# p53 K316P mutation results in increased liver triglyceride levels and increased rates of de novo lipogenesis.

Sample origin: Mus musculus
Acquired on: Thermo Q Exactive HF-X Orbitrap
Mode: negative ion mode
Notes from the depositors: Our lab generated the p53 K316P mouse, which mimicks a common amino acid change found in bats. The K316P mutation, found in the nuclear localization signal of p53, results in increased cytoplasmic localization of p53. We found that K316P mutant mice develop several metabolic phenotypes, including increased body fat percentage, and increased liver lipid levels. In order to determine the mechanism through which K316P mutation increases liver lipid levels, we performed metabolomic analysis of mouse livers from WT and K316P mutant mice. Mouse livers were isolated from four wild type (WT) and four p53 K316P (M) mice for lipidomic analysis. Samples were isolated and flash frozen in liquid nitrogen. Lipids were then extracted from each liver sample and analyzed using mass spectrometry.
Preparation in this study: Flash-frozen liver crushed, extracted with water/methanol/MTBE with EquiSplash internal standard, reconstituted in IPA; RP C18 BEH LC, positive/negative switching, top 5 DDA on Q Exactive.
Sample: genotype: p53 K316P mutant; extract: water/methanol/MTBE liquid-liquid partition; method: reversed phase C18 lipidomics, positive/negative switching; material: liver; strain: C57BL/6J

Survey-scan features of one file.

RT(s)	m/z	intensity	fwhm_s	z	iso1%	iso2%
1160	300.9916	1.3e5	18	-	-	-
1160	894.0438	1.1e5	25	-	-	-
1160	1198.8187	1.2e5	25	-	-	-
1162	229.0721	8.0e4	30	-	-	-
1163	1265.9801	1.2e5	16	-	-	-
1163	206.9724	9.6e4	35	-	-	-
1165	305.0228	1.1e5	16	-	-	-
1169	862.6312	2.9e5	10	-	-	-
1169	218.7342	2.8e5	25	-	-	-
1170	669.0516	1.0e5	26	-	-	-
1170	350.9887	8.0e4	9	-	-	-
1172	500.0427	6.6e4	6	-	-	-
1173	864.5538	1.0e5	10	-	-	-
1176	326.1881	1.2e5	27	-	-	-
1176	341.0037	7.3e4	13	-	-	-
1177	218.7383	1.5e5	9	-	-	-
1178	1765.9475	1.4e5	23	-	-	-
1179	242.9863	1.0e5	7	-	-	-
1180	284.0202	1.0e5	15	-	-	-
1180	258.0255	9.2e4	6	-	-	-
1181	442.0195	8.0e4	24	-	-	-
1182	316.9843	6.0e4	9	-	-	-
1183	648.0493	1.5e5	7	-	-	-
1184	331.0218	1.1e5	49	-	-	-
1184	254.9864	7.3e4	17	-	-	-
1184	332.9980	7.2e4	20	-	-	-
1185	864.5539	9.9e4	13	-	-	-
1185	327.0056	9.3e4	21	-	-	-
1187	862.5819	3.8e5	14	-	-	-
1188	579.0516	9.4e4	7	-	-	-
1191	294.1828	7.2e4	20	-	-	-
1192	268.9853	9.4e4	11	-	-	-
1193	387.0251	7.7e4	4	-	-	-
1194	304.9143	1.2e5	25	-	-	-
